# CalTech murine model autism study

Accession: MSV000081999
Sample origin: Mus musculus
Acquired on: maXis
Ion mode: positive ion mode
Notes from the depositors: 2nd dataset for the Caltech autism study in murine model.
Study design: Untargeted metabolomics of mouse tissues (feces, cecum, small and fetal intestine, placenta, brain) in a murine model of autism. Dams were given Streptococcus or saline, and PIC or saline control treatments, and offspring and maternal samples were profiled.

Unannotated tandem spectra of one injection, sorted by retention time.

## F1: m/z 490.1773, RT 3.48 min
strong (>30%): 490.178
medium (5-30%): 126.037 129.102 171.055 177.033 246.170 290.120 377.091 487.257 488.252
weak (<5%): 143.062 179.049 230.112 365.130

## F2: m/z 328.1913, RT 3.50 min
strong (>30%): 84.079 120.079 129.100 173.094 203.102 212.138 213.126 223.108 319.187
medium (5-30%): 86.093 156.075 165.050 229.152 326.200

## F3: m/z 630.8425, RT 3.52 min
strong (>30%): 630.841
medium (5-30%): 84.080 86.093 129.100 167.079 180.114 185.164 186.162 224.109 244.134 342.158 399.224 442.198 525.290

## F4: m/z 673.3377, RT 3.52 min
strong (>30%): 217.117 470.255 673.343
medium (5-30%): 127.082 155.082 169.136 186.073 218.121 254.149 397.198 590.975 670.291 670.338 671.341

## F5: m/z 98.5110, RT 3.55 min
strong (>30%): 87.001 96.010
medium (5-30%): 77.997

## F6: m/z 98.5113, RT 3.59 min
strong (>30%): 87.001 89.545 96.503 98.512

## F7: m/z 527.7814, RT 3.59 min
strong (>30%): 129.101 187.142 524.959 525.294
medium (5-30%): 86.093 175.114 212.099 230.150 308.162 453.916 524.866 525.628 525.963 527.779

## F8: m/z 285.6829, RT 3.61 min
strong (>30%): 116.068 129.102
medium (5-30%): 84.082 86.095 169.085 181.136 184.107 191.082 195.087 213.142 214.121 240.088 244.161 279.182

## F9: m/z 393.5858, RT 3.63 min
strong (>30%): 136.060 348.071
medium (5-30%): 120.078 129.103 187.144 198.062 210.102 232.082 243.089 245.091 334.092 341.125 349.077 391.213

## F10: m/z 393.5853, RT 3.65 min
strong (>30%): 136.061 348.070
medium (5-30%): 137.062 141.054 198.066 198.107 227.108 232.083 243.084 297.094 341.128 349.081 367.728 391.721

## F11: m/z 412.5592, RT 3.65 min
strong (>30%): 136.061
medium (5-30%): 84.041 86.064 86.093 136.929 137.060 195.120 228.165 242.148 247.146 293.114 346.169 380.875 410.230

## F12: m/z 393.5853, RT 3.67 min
strong (>30%): 136.061 348.066
medium (5-30%): 81.031 116.069 129.100 156.073 169.133 172.098 244.093 341.188 359.130 386.169 391.204 391.679

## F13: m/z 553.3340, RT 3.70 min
strong (>30%): 553.334
medium (5-30%): 129.104 147.110 169.133 183.112 246.181 325.221 343.233 550.260 551.283
weak (<5%): 86.095 130.089 531.508 550.289

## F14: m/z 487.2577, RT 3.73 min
strong (>30%): 129.101 487.253
medium (5-30%): 84.043 86.098 136.062 146.063 181.094 185.084 227.079 227.102 375.698 379.211 404.247 485.257

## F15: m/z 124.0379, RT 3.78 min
strong (>30%): 124.037
medium (5-30%): 80.048 85.945 113.963
weak (<5%): 82.062 99.945

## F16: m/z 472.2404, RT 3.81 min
strong (>30%): 84.041 120.079 129.102 148.055 247.132 349.181 472.243
medium (5-30%): 169.134 184.076 199.069 270.106 316.182 399.226 469.689

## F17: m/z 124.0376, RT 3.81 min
strong (>30%): 124.038
medium (5-30%): 97.997 113.961
weak (<5%): 80.049 99.945

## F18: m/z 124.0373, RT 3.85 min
strong (>30%): 124.037
medium (5-30%): 106.028 113.023 113.964
weak (<5%): 80.047

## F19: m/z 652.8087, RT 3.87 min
strong (>30%): 129.101 652.810
medium (5-30%): 86.095 147.114 169.097 185.091 199.102 213.085 240.133 369.199 387.208 431.178 611.059 650.310

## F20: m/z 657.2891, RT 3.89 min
strong (>30%): 654.330 657.291
medium (5-30%): 129.102 155.081 185.093 261.131 262.120 329.131 413.185 458.745 522.039 542.793 629.262 653.778

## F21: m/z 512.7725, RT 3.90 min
strong (>30%): 509.772 512.770
medium (5-30%): 86.095 129.100 239.104 258.114 280.178 308.168 354.177 374.237 390.873 510.294 511.243 511.270

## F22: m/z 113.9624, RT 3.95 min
strong (>30%): 113.962
medium (5-30%): 95.045 100.943 102.020 110.012

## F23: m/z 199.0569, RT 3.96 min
strong (>30%): 199.056
medium (5-30%): 98.974 133.106 140.003 153.009 158.996 194.948
weak (<5%): 112.011 116.987 126.051 150.992 152.951 157.027 176.005

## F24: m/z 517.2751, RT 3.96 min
strong (>30%): 517.274
medium (5-30%): 86.096 129.102 136.075 320.183 498.497 514.288 515.147 515.624
weak (<5%): 130.026 299.182 400.229 514.258 515.239

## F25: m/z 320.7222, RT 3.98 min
strong (>30%): 143.117 244.164 319.161 320.725
medium (5-30%): 129.095 130.061 147.112 171.099 171.113 186.099 245.171 252.061 260.082 285.720

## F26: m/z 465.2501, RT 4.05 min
strong (>30%): 86.093 173.052 187.108 215.102 244.130 244.166 272.122 379.224 379.722 465.252
medium (5-30%): 84.082 118.089 145.059 254.105

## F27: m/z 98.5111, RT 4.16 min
strong (>30%): 95.007 96.008

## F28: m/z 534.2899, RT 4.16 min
strong (>30%): 129.101 534.291
medium (5-30%): 86.096 110.068 127.083 155.081 183.147 187.104 226.119 227.100 244.165 277.110 470.733 527.250

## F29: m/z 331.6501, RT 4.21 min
strong (>30%): 120.079
medium (5-30%): 110.070 122.077 138.069 149.049 151.110 163.000 167.063 185.097 186.055 187.133 229.104 260.976 327.098

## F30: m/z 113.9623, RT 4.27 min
strong (>30%): 113.962
medium (5-30%): 90.944 96.004 100.942

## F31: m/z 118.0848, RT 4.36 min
strong (>30%): 118.087
medium (5-30%): 97.006
weak (<5%): 115.049

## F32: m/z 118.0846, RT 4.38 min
strong (>30%): 118.086
medium (5-30%): 98.971 115.045

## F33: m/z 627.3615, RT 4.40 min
strong (>30%): 624.284 625.333 627.368
medium (5-30%): 84.080 120.080 136.073 172.091 226.152 243.106 368.234 553.767 619.320 623.695 625.805

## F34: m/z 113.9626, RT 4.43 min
strong (>30%): 113.962
medium (5-30%): 86.988 88.021 90.937 100.941 108.960

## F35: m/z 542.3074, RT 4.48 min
strong (>30%): 214.117 226.151 395.484 498.481 507.497 542.307
medium (5-30%): 84.081 86.093 129.099 147.113 315.164 509.991 510.504 539.280

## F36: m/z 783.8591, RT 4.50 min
strong (>30%): 783.859
medium (5-30%): 120.079 129.101 213.086 464.179
weak (<5%): 185.097 209.090 226.119 240.133 344.126 780.227 780.373 780.414 781.898

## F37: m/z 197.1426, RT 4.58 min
strong (>30%): 155.973 173.981
medium (5-30%): 86.988 104.997 110.975 111.981 144.122 158.154 173.035 178.017 179.098 182.187 186.178 191.969

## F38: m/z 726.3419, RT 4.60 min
strong (>30%): 129.101 197.128 723.406
medium (5-30%): 84.080 306.124 333.172 350.198 382.673 697.473 716.289 722.408 722.716 723.291 724.837

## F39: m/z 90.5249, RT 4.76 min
strong (>30%): 87.003
medium (5-30%): 77.996 79.016 82.995 83.998 88.027

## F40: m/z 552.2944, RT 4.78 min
strong (>30%): 159.090 237.135 262.117
medium (5-30%): 129.098 160.094 166.060 187.088 209.136 213.087 245.099 526.944 527.294 527.621 552.299

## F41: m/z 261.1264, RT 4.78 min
strong (>30%): 98.974 158.099 261.130
medium (5-30%): 139.993 154.939 173.106 176.030 183.052 189.011 195.015 200.880 205.929 244.100 247.993

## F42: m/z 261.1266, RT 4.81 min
strong (>30%): 261.129
medium (5-30%): 98.975 109.068 112.112 130.067 132.017 140.003 148.045 158.100 158.121 158.999 195.025 218.028 237.033

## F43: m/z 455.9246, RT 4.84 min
strong (>30%): 173.125 201.122 281.115 455.926
medium (5-30%): 104.056 175.088 198.113 203.079 247.075 286.181 308.991 399.124 405.162 450.251

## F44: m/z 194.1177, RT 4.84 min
strong (>30%): 194.120
medium (5-30%): 83.020 109.984 113.963 121.047 122.017 122.051 126.023 151.951 157.014 159.013 174.972 175.096 192.010

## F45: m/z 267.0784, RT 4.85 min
strong (>30%): 267.081
medium (5-30%): 88.038 115.084 163.083 163.110 190.106 205.044 208.976 216.065 223.084 230.101 255.999 256.062 265.137

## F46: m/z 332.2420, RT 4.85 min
strong (>30%): 332.242
medium (5-30%): 85.026 94.072 109.103 111.044 143.120 185.971 211.086 254.048 255.159 271.123 274.078 291.051 330.212

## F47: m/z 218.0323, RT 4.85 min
strong (>30%): 98.976 200.069 207.062
medium (5-30%): 95.011 163.114 177.022 181.026 194.989 199.114 199.206

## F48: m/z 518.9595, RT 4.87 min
strong (>30%): 86.094 201.125 464.261 518.961
medium (5-30%): 129.100 147.106 183.115 226.153 270.180 292.176 421.216 443.285 498.491 507.486

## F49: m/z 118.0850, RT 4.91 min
strong (>30%): 118.085
medium (5-30%): 86.030

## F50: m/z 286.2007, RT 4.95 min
strong (>30%): 85.027 286.204
medium (5-30%): 86.033 121.017 124.044 140.001 152.053 178.010 184.173 191.031 201.977 214.027 221.099 245.030

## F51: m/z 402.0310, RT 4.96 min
strong (>30%): 361.003 379.014 380.019
medium (5-30%): 138.098 209.018 280.124 281.046 297.018 299.059 315.055 362.005 381.008 399.309 400.268

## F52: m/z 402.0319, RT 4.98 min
strong (>30%): 361.006 362.009 379.015
medium (5-30%): 121.104 148.989 155.082 299.071 320.977 339.379 341.105 357.235 369.701 381.021 397.030

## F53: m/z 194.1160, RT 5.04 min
strong (>30%): 194.119
medium (5-30%): 128.983 134.948 134.991 135.046 140.054 144.962 148.986 150.960 159.998 165.021 165.101 188.966 192.180

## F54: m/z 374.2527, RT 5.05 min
strong (>30%): 374.252
medium (5-30%): 127.110 132.007 135.118 145.046 227.029 297.166 372.178
weak (<5%): 85.027 149.133 184.034 279.983 313.173 340.888

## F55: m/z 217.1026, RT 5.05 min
strong (>30%): 217.104
medium (5-30%): 92.901 151.936 152.033 155.095 155.972 165.028 175.008 177.009 184.036 191.968 192.946 193.992 198.137

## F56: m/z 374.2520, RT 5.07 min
strong (>30%): 374.249
medium (5-30%): 85.028 135.117 144.095 190.126 195.135 208.025 228.067 259.181 260.911 281.009 339.177 346.674 354.165

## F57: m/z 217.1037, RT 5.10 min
strong (>30%): 217.102
medium (5-30%): 98.981 135.047 140.996 146.989 156.972 163.110 171.077 173.985 181.082 193.005 203.007
weak (<5%): 207.035

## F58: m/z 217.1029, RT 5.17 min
strong (>30%): 217.104
medium (5-30%): 98.981 111.985 127.032 134.961 141.003 144.990 146.037 155.974 172.020 176.032 193.001 196.081 207.010

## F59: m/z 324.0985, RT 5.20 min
strong (>30%): 189.032 324.100
medium (5-30%): 116.012 128.064 136.054 136.075 143.026 146.057 148.074 160.019 187.086 192.953 264.079 271.085

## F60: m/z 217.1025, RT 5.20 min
strong (>30%): 217.102
medium (5-30%): 98.977 134.930 135.010 139.008 156.974 159.001 167.063 176.032 177.011 181.088 192.997 198.955 199.066

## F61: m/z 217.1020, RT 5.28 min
strong (>30%): 217.104
medium (5-30%): 95.085 105.031 133.928 141.090 146.998 147.118 148.008 172.014 174.990 188.027 189.019 192.970 193.013

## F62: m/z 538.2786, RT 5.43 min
strong (>30%): 148.004 520.265 538.283
medium (5-30%): 110.069 203.102 339.051 394.269 395.253 413.266 446.166 482.299 484.251 502.265 503.254

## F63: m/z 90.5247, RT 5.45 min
strong (>30%): 87.003
medium (5-30%): 77.999 88.007

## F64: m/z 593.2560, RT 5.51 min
strong (>30%): 552.229 570.237
medium (5-30%): 129.100 534.218 553.235 554.243 571.249 572.251
weak (<5%): 84.080 210.106 409.224 488.220 544.735 554.212

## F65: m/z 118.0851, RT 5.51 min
strong (>30%): 117.068 118.085
medium (5-30%): 118.125

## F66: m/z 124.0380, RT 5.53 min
strong (>30%): 124.038
weak (<5%): 80.048 83.059 113.962 119.019

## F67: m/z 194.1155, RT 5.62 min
strong (>30%): 194.113
medium (5-30%): 89.062 121.082 128.984 130.998 132.081 135.044 143.085 152.970 170.002 171.956 176.020 177.106 191.037

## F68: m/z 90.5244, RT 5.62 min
strong (>30%): 87.002
medium (5-30%): 77.997 79.026 82.997 86.945 87.034
weak (<5%): 87.108

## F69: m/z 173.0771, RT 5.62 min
strong (>30%): 173.078
medium (5-30%): 84.958 124.970 131.013 131.925 132.005 132.958 137.032 141.039 145.099 149.941 149.962 154.966 169.098

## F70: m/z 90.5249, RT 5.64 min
strong (>30%): 77.997 87.003
medium (5-30%): 88.023

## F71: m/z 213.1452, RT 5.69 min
strong (>30%): 213.145
medium (5-30%): 84.960 132.960 143.993 187.121 194.005 195.119 209.049
weak (<5%): 159.076 173.962 209.978

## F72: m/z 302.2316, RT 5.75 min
strong (>30%): 302.236
medium (5-30%): 97.990 133.065 134.056 139.002 149.059 154.023 160.131 167.002 174.078 177.091 228.076 266.098 280.008

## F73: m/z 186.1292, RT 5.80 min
strong (>30%): 98.974 140.002 145.105 163.113 186.133
medium (5-30%): 84.960 117.981 127.093 134.992 145.005 146.017 163.014 164.119 181.127

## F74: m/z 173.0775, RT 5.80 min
strong (>30%): 173.079
medium (5-30%): 74.929 109.100 121.984 122.025 127.038 131.930 132.056 140.956 149.027 155.008 167.015
weak (<5%): 152.186

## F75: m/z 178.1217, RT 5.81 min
strong (>30%): 178.124
medium (5-30%): 91.054 97.984 98.995 105.068 119.050 121.049 129.066 131.991 140.002 140.994 151.075 166.074 167.065

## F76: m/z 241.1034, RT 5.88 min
strong (>30%): 241.102
medium (5-30%): 98.978 152.105 153.094 158.979 158.996 177.055 195.013 200.030 204.134 218.032 222.151
weak (<5%): 177.008 221.841

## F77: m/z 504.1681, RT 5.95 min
strong (>30%): 210.016 211.013 313.155 339.056 340.061 504.166
medium (5-30%): 106.985 130.048 173.095 199.074 243.041 255.129 297.123 338.152

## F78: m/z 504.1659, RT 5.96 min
strong (>30%): 339.050 504.173
medium (5-30%): 110.070 130.049 145.064 173.096 200.077 210.012 211.020 310.152 313.117 330.867 340.060 340.173

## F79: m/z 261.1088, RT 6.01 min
strong (>30%): 261.110
medium (5-30%): 84.078 122.079 128.982 139.999 159.003 159.083 175.121 177.009 198.971 200.063 214.206 214.928 245.133

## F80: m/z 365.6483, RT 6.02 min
strong (>30%): 275.128 305.138
medium (5-30%): 172.211 227.107 236.115 245.119 252.128 264.124 266.124 287.129 342.652
weak (<5%): 215.107 226.998 343.145

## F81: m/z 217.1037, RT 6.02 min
strong (>30%): 217.101
medium (5-30%): 130.998 132.954 133.926 146.999 148.972 159.007 169.972 176.883 181.052 185.970 192.994 193.981 197.049

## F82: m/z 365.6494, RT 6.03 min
strong (>30%): 245.116 264.126 305.142 306.143 365.653
medium (5-30%): 183.962 202.102 214.137 215.103 216.111 235.127 266.122 275.130 287.124

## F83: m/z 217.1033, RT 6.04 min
strong (>30%): 217.105
medium (5-30%): 115.957 116.002 128.986 129.109 130.998 138.061 140.942 171.012 176.973 177.907 192.891 192.996 195.057

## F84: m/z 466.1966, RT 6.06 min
strong (>30%): 466.197
medium (5-30%): 88.037 132.076 240.111 295.958 299.139 319.132 393.171 404.146 406.177 426.999 451.968 456.166 463.221

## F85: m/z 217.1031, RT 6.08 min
strong (>30%): 217.104
medium (5-30%): 130.999 143.956 146.994 149.092 159.000 167.005 172.081 174.952 177.002 189.088 191.979 192.977 194.984

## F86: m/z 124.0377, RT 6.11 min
strong (>30%): 124.038
weak (<5%): 79.054 80.048 83.061 99.945 106.026 107.084 114.966

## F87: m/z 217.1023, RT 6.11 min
strong (>30%): 192.999 217.103
medium (5-30%): 123.080 158.996 161.022 174.957 174.998 175.967 176.988 189.126 196.052 207.065 214.107
weak (<5%): 146.988

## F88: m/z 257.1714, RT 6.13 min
strong (>30%): 257.172
medium (5-30%): 95.045 98.975 137.095 142.952 147.086 153.029 158.999 162.101 191.933 196.127 211.064 214.981 230.057

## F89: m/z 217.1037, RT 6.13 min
strong (>30%): 217.103
medium (5-30%): 82.943 132.956 135.923 140.992 151.939 158.010 158.990 176.025 176.958 180.955 182.043 192.981
weak (<5%): 191.976

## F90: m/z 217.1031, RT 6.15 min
strong (>30%): 217.104
medium (5-30%): 98.975 116.981 121.028 133.955 139.073 154.991 156.989 170.134 173.966 177.918 194.985 208.998 211.092

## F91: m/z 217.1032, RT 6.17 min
strong (>30%): 217.104
medium (5-30%): 98.970 100.992 146.990 152.970 159.002 163.021 184.012 184.056 188.063 191.987 194.971 197.983 207.111
